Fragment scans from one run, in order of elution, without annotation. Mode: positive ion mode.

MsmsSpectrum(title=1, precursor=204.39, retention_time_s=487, msms=[(145.12, 81), (144.17, 7), (85.18, 100), (60.30, 12)])

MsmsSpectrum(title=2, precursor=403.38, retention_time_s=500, msms=[(386.24, 22), (385.33, 79), (384.38, 62), (360.33, 14), (355.97, 14), (343.32, 100), (342.50, 24), (329.24, 12), (315.15, 14), (312.76, 18), (311.32, 24), (309.12, 14), (287.34, 13), (283.18, 53), (276.47, 14), (274.26, 14), (217.18, 19), (167.37, 13)])

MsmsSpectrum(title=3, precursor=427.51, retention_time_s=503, msms=[(369.15, 28), (368.23, 20), (367.12, 96), (311.15, 38), (297.14, 55), (283.22, 52), (269.08, 49), (265.22, 100), (255.09, 33), (247.23, 77), (241.11, 33), (227.18, 19), (195.27, 24), (181.31, 22), (177.23, 22), (167.24, 19), (163.23, 24), (157.19, 27)])

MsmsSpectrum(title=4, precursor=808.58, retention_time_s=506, msms=[(750.49, 11), (749.44, 100), (748.63, 44), (747.57, 5), (625.48, 33), (624.65, 10)])

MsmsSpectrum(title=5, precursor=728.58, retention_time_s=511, msms=[(670.34, 45), (669.31, 100), (668.22, 79), (605.46, 4), (603.34, 4), (546.40, 13), (545.34, 23), (544.35, 14)])

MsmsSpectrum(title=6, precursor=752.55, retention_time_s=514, msms=[(694.32, 17), (693.33, 100), (692.41, 30), (627.48, 6), (570.39, 7), (569.40, 38)])

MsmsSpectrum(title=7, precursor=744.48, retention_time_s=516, msms=[(685.29, 100), (684.34, 44), (683.45, 10), (621.45, 9), (620.42, 12), (619.42, 26)])

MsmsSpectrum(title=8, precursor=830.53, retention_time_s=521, msms=[(772.35, 4), (771.34, 100), (770.39, 60), (769.37, 41), (647.43, 35), (646.48, 14), (645.47, 10)])

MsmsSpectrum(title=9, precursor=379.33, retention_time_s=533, msms=[(362.16, 35), (361.32, 100), (360.38, 30), (348.54, 19), (347.42, 21), (335.26, 76), (333.42, 15), (332.35, 19), (323.29, 25), (321.63, 25), (319.49, 36), (289.28, 16), (271.24, 19), (266.14, 23), (241.98, 26), (232.95, 15), (210.00, 21), (203.40, 20)])

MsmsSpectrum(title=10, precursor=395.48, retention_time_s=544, msms=[(378.22, 63), (377.22, 100), (363.17, 83), (349.29, 42), (337.21, 65), (336.31, 52), (335.15, 76), (333.18, 44), (323.02, 41), (320.98, 60), (305.09, 83), (295.19, 47), (282.95, 31), (282.00, 74), (266.07, 28), (186.93, 29), (135.40, 44), (121.20, 37)])

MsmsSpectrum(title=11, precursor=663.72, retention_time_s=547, msms=[(644.34, 8), (605.38, 6), (604.18, 5), (603.23, 17), (602.49, 5), (408.25, 6), (407.14, 30), (385.27, 10), (352.23, 12), (351.17, 100), (335.42, 5), (313.34, 29)])

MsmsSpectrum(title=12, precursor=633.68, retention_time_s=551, msms=[(615.61, 5), (614.40, 13), (591.20, 5), (589.23, 5), (588.19, 25), (587.39, 7), (586.22, 20), (575.23, 38), (574.16, 43), (573.15, 100), (560.17, 5), (559.16, 5), (520.12, 13), (449.40, 7), (445.39, 5), (407.13, 8), (335.58, 6), (321.37, 11)])

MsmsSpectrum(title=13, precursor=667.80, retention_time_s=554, msms=[(650.34, 12), (624.99, 10), (609.37, 28), (608.42, 11), (607.34, 15), (605.97, 11), (538.87, 20), (412.15, 13), (411.23, 24), (384.30, 14), (383.21, 86), (356.37, 11), (355.21, 26), (341.38, 18), (328.38, 18), (327.25, 34), (312.45, 13), (311.40, 100)])

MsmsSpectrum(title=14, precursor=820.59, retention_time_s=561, msms=[(762.42, 14), (761.35, 100), (760.54, 16), (637.25, 9)])

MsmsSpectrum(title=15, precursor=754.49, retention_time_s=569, msms=[(695.35, 100), (694.63, 11), (571.40, 33), (549.42, 4)])

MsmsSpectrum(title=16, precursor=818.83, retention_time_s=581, msms=[(787.55, 4), (760.42, 18), (759.38, 100), (758.59, 36), (757.56, 10), (635.32, 10)])

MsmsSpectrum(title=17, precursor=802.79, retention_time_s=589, msms=[(759.38, 4), (744.36, 13), (743.33, 35), (742.36, 100), (741.61, 18), (728.46, 4), (619.41, 8)])

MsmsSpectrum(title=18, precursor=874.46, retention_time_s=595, msms=[(815.36, 5), (814.34, 28), (813.35, 100), (804.49, 9), (799.43, 7), (798.42, 10), (689.22, 6)])

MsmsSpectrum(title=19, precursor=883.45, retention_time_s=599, msms=[(826.42, 16), (825.48, 23), (824.40, 100), (823.41, 90), (822.38, 78), (821.66, 11), (810.50, 15), (809.38, 15), (808.38, 89), (806.54, 13), (798.33, 14), (771.50, 17), (770.42, 37), (755.58, 7), (754.48, 21), (701.52, 8), (699.49, 17), (600.38, 8)])

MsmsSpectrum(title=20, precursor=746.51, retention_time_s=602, msms=[(703.50, 7), (687.29, 34), (686.33, 100), (685.49, 18), (622.40, 8), (621.40, 16)])

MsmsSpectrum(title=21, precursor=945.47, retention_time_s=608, msms=[(876.46, 4), (833.47, 8), (832.53, 52), (831.69, 21), (799.40, 5), (798.45, 95), (797.56, 22), (796.39, 43), (790.39, 5), (783.46, 6), (782.52, 100), (781.48, 15), (780.44, 32), (739.37, 7), (723.50, 5), (541.10, 4)])

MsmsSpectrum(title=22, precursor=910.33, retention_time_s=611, msms=[(852.49, 9), (851.42, 12), (850.40, 47), (849.34, 73), (848.37, 41), (834.61, 34), (833.77, 18), (832.50, 57), (798.60, 95), (797.88, 28), (796.39, 54), (783.40, 10), (782.32, 100), (780.37, 22), (756.47, 18), (755.53, 9), (745.47, 15), (509.31, 17)])

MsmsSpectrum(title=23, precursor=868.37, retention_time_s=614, msms=[(823.31, 4), (810.47, 54), (809.46, 30), (808.48, 55), (807.41, 8), (806.52, 5), (800.51, 21), (799.42, 61), (798.45, 51), (784.52, 5), (783.50, 20), (782.47, 25), (756.45, 100), (755.49, 56), (754.44, 80), (585.22, 5), (584.16, 12)])

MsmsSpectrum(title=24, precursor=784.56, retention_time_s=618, msms=[(725.40, 8), (724.44, 100), (723.46, 53), (600.47, 23), (599.54, 14)])

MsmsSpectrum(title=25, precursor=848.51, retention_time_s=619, msms=[(790.43, 10), (789.39, 100), (788.51, 36), (787.39, 34), (780.42, 9), (665.22, 9)])

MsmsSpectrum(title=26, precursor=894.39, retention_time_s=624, msms=[(834.46, 9), (833.41, 7), (832.46, 7), (825.42, 5), (824.46, 5), (782.51, 100), (781.66, 26), (780.46, 33)])

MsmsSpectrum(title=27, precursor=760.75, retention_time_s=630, msms=[(717.53, 4), (701.37, 18), (700.40, 100), (699.58, 27), (576.41, 9), (575.52, 4), (504.40, 4), (478.30, 5)])

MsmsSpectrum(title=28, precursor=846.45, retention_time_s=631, msms=[(788.34, 6), (787.36, 100), (786.39, 67), (785.35, 77), (772.39, 8), (771.36, 5), (663.26, 9), (662.30, 6), (661.25, 5)])

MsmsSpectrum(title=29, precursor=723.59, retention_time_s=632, msms=[(599.47, 100), (598.74, 20), (577.41, 16)])

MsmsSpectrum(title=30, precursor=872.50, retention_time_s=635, msms=[(814.34, 8), (813.38, 100), (812.56, 39), (811.46, 27), (810.73, 12), (804.59, 22), (803.91, 7), (798.54, 47), (797.70, 7), (758.41, 8), (754.45, 5), (689.25, 8)])

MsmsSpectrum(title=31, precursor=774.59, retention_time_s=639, msms=[(730.28, 5), (715.34, 18), (714.36, 100), (713.51, 16), (649.49, 9)])

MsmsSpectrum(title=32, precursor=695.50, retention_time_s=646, msms=[(572.46, 21), (571.41, 100), (549.47, 15)])

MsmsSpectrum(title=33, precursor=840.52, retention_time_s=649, msms=[(797.41, 5), (782.48, 100), (781.63, 39), (780.61, 16), (771.46, 9), (728.50, 5), (723.37, 5), (584.23, 6)])

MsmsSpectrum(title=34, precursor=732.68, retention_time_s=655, msms=[(673.42, 24), (672.36, 100), (671.60, 35), (608.42, 4), (607.41, 11), (548.43, 11), (547.47, 6), (546.43, 7)])

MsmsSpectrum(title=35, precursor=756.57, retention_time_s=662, msms=[(697.34, 89), (696.28, 100), (573.44, 21), (572.47, 20), (571.64, 5), (551.38, 5)])

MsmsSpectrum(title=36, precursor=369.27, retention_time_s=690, msms=[(351.74, 10), (351.12, 100), (350.15, 94), (337.26, 21), (324.46, 16), (323.23, 24), (322.40, 17), (311.32, 29), (310.29, 18), (309.36, 46), (308.21, 28), (297.33, 12), (213.76, 10), (211.07, 12), (209.20, 12), (208.36, 11), (189.21, 18), (166.74, 17)])

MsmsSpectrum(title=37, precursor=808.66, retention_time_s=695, msms=[(750.44, 23), (749.41, 100), (748.56, 23), (626.54, 11), (625.50, 33), (624.68, 7)])

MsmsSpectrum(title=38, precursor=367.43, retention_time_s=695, msms=[(350.26, 20), (348.98, 100), (334.28, 12), (323.31, 13), (322.26, 14), (321.33, 16), (320.36, 19), (310.25, 12), (309.26, 21), (308.19, 11), (307.26, 9), (266.07, 7), (255.21, 11), (253.86, 7), (237.44, 7), (211.28, 7), (195.20, 7), (140.18, 6)])

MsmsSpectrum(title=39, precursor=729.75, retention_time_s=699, msms=[(671.37, 4), (670.35, 32), (669.36, 100), (546.40, 7), (545.39, 17)])

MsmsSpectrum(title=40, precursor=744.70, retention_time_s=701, msms=[(686.33, 14), (685.35, 100), (684.72, 24), (621.57, 6), (561.05, 5)])

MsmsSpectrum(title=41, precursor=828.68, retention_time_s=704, msms=[(770.35, 6), (769.35, 100), (768.39, 85), (767.40, 22), (754.59, 5), (645.50, 25), (644.49, 5)])

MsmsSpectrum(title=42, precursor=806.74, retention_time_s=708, msms=[(748.38, 6), (747.38, 62), (746.38, 100), (745.56, 14), (623.46, 22), (622.49, 26), (621.63, 6)])

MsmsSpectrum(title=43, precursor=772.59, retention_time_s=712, msms=[(728.38, 5), (713.33, 100), (712.37, 96), (711.54, 13)])

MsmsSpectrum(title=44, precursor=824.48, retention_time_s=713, msms=[(765.39, 100), (764.59, 32), (763.36, 22), (756.43, 10), (755.50, 5), (641.26, 7), (568.18, 4)])

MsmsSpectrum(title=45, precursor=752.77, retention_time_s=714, msms=[(693.40, 100), (692.49, 23), (628.46, 10), (627.43, 61), (605.50, 8), (569.40, 33), (568.43, 4)])

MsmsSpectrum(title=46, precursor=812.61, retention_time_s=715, msms=[(769.38, 8), (754.41, 8), (753.41, 27), (752.42, 100), (751.57, 28), (629.52, 6), (628.46, 27), (627.48, 7)])

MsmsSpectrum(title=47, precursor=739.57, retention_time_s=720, msms=[(695.48, 6), (681.56, 16), (680.54, 6), (679.32, 100), (616.47, 21), (615.27, 65), (614.25, 19), (578.66, 6), (577.64, 16), (555.38, 5)])

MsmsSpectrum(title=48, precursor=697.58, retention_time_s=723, msms=[(574.53, 12), (573.40, 100), (572.48, 87), (571.71, 20), (551.44, 24), (550.51, 12), (415.23, 5)])

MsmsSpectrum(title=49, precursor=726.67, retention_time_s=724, msms=[(668.31, 13), (667.28, 67), (666.32, 14), (602.43, 11), (601.44, 100), (600.43, 15), (599.44, 11), (579.49, 11), (544.42, 4), (543.40, 17), (542.79, 5)])

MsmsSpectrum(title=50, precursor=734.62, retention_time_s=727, msms=[(716.48, 35), (692.39, 12), (691.38, 20), (689.37, 15), (676.41, 16), (675.29, 97), (674.09, 100), (656.71, 13), (611.42, 32), (610.17, 26), (609.38, 40), (551.15, 21), (497.16, 11), (496.37, 25), (478.23, 25), (477.43, 22), (455.29, 19), (451.44, 21)])

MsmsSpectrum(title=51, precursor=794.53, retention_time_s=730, msms=[(752.53, 7), (751.42, 25), (750.43, 42), (736.33, 36), (735.41, 100), (734.68, 30), (671.58, 7), (670.67, 4), (611.15, 11), (374.38, 5), (373.56, 4)])

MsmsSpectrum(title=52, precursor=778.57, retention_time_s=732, msms=[(735.24, 5), (719.39, 100), (718.58, 32), (717.45, 5), (653.46, 9), (595.47, 37), (594.43, 8)])

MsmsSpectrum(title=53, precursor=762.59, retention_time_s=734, msms=[(719.56, 19), (718.55, 16), (717.66, 8), (703.30, 5), (702.26, 25), (638.31, 20), (637.24, 100), (621.51, 10), (620.49, 8), (599.56, 4), (578.67, 6), (523.40, 4), (506.17, 6), (497.08, 6), (479.42, 10)])

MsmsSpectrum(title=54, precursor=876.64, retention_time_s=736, msms=[(818.40, 71), (817.41, 100), (816.46, 47), (815.48, 10), (809.46, 7), (808.50, 31), (807.79, 6), (730.38, 8), (729.38, 17), (728.42, 31), (694.27, 11), (693.28, 13), (692.32, 4), (544.19, 9)])

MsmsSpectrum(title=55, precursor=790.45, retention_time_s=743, msms=[(747.38, 42), (746.28, 74), (731.41, 100), (730.41, 64), (729.56, 17), (666.43, 9), (665.27, 27), (649.49, 25), (648.32, 38), (607.49, 6), (606.36, 4), (534.25, 8), (508.27, 6)])

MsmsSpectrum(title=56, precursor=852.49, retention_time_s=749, msms=[(809.36, 8), (794.42, 7), (793.38, 44), (792.37, 71), (791.37, 27), (784.49, 32), (783.51, 100), (782.65, 27), (669.41, 5), (668.33, 5), (569.23, 8), (568.22, 20), (524.27, 8)])

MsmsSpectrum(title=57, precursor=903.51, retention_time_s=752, msms=[(843.38, 18), (842.26, 12), (757.54, 5), (756.41, 10), (755.44, 49), (754.41, 100), (695.37, 8)])

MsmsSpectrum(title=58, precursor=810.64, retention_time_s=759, msms=[(752.37, 13), (751.40, 86), (750.43, 100), (749.56, 95), (628.58, 4), (627.50, 30), (626.53, 29), (625.56, 21), (605.59, 4)])

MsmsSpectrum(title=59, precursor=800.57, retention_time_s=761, msms=[(741.37, 41), (740.51, 100), (739.89, 45), (616.31, 5)])

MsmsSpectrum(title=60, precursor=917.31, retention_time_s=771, msms=[(858.51, 9), (857.45, 14), (856.46, 15), (805.47, 13), (804.45, 100), (803.32, 8), (771.37, 7), (770.40, 33), (769.43, 18), (768.43, 64), (762.46, 7), (755.38, 6), (754.49, 22), (753.81, 10), (752.32, 11)])

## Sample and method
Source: Mus musculus
Mass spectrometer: LTQ FT
Extract: acetonitrile
Time: embryonic day 12.5
Material: spinal cord tissue section
Study: mouse embryo tissue section nanoDESI data dependent collection
